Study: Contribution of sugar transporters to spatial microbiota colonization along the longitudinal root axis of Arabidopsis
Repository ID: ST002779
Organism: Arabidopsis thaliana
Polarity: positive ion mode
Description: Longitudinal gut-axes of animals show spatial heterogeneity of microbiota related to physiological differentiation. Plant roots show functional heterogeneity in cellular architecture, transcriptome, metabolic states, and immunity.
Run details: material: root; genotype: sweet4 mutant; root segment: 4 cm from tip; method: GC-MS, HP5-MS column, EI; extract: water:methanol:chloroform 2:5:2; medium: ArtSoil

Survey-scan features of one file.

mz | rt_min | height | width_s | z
295.1 | 22.87 | 1.7e4 | 2 | 1
355.1 | 22.87 | 4.3e4 | 2 | 1
429.1 | 22.87 | 3.1e4 | 2 | 1
129.0 | 23.32 | 2.4e4 | 2 | -
343.3 | 23.32 | 2.1e4 | 2 | 1
382.4 | 23.32 | 1.9e4 | 2 | 1
83.1 | 23.51 | 3.4e4 | 2 | 1
129.1 | 23.51 | 2.5e4 | 2 | -
255.2 | 23.51 | 2.1e4 | 2 | 1
394.4 | 23.51 | 1.6e4 | 2 | 1
484.5 | 23.52 | 1.7e4 | 2 | 1
217.1 | 23.67 | 2.6e4 | 3 | -
393.2 | 23.67 | 2.0e4 | 2 | 1
221.1 | 23.70 | 3.5e4 | 3 | 1
355.1 | 23.70 | 3.0e4 | 3 | 1
429.1 | 23.70 | 2.1e4 | 2 | 1
129.1 | 23.92 | 1.5e5 | 2 | 1
357.4 | 23.92 | 1.4e5 | 2 | 1
73.1 | 23.92 | 6.0e4 | 3 | -
95.1 | 23.92 | 5.1e4 | 2 | -
145.1 | 23.92 | 5.1e4 | 2 | -
121.1 | 23.92 | 5.0e4 | 2 | -
107.1 | 23.92 | 4.3e4 | 2 | -
119.1 | 23.92 | 4.2e4 | 2 | -
255.2 | 23.92 | 4.0e4 | 2 | 1
81.1 | 23.92 | 3.9e4 | 2 | 1
133.1 | 23.92 | 3.9e4 | 3 | -
159.1 | 23.92 | 3.7e4 | 2 | -
161.1 | 23.92 | 3.6e4 | 2 | -
105.1 | 23.92 | 3.3e4 | 2 | -
109.1 | 23.92 | 3.3e4 | 2 | -
135.1 | 23.92 | 3.1e4 | 2 | -
149.1 | 23.92 | 3.0e4 | 3 | 1
163.1 | 23.92 | 2.9e4 | 2 | 1
143.1 | 23.92 | 2.7e4 | 2 | -
69.1 | 23.92 | 2.6e4 | 3 | 1
93.1 | 23.92 | 2.6e4 | 2 | -
71.1 | 23.92 | 2.5e4 | 2 | -
217.1 | 23.92 | 2.5e4 | 3 | 1
120.1 | 23.92 | 2.4e4 | 2 | -
85.1 | 23.92 | 2.4e4 | 2 | 1
213.2 | 23.92 | 2.3e4 | 2 | -
173.1 | 23.92 | 2.1e4 | 2 | -
111.1 | 23.92 | 1.9e4 | 2 | 1
123.1 | 23.92 | 1.8e4 | 2 | 1
203.2 | 23.92 | 1.7e4 | 2 | -
146.1 | 23.92 | 1.7e4 | 2 | -
83.1 | 23.92 | 1.6e4 | 2 | -
396.4 | 23.92 | 1.4e5 | 2 | 1
381.4 | 23.92 | 5.8e4 | 2 | 1
486.5 | 23.92 | 5.7e4 | 2 | 1
356.4 | 23.92 | 4.0e4 | 2 | -
160.1 | 23.92 | 2.9e4 | 2 | -
275.3 | 23.92 | 2.8e4 | 2 | 1
91.1 | 23.92 | 2.3e4 | 2 | -
97.1 | 23.92 | 1.9e4 | 2 | 1
471.4 | 23.92 | 1.8e4 | 2 | 1
221.1 | 24.66 | 2.4e4 | 3 | 1
355.1 | 24.66 | 1.9e4 | 3 | 1
221.1 | 25.83 | 1.6e4 | 4 | 1
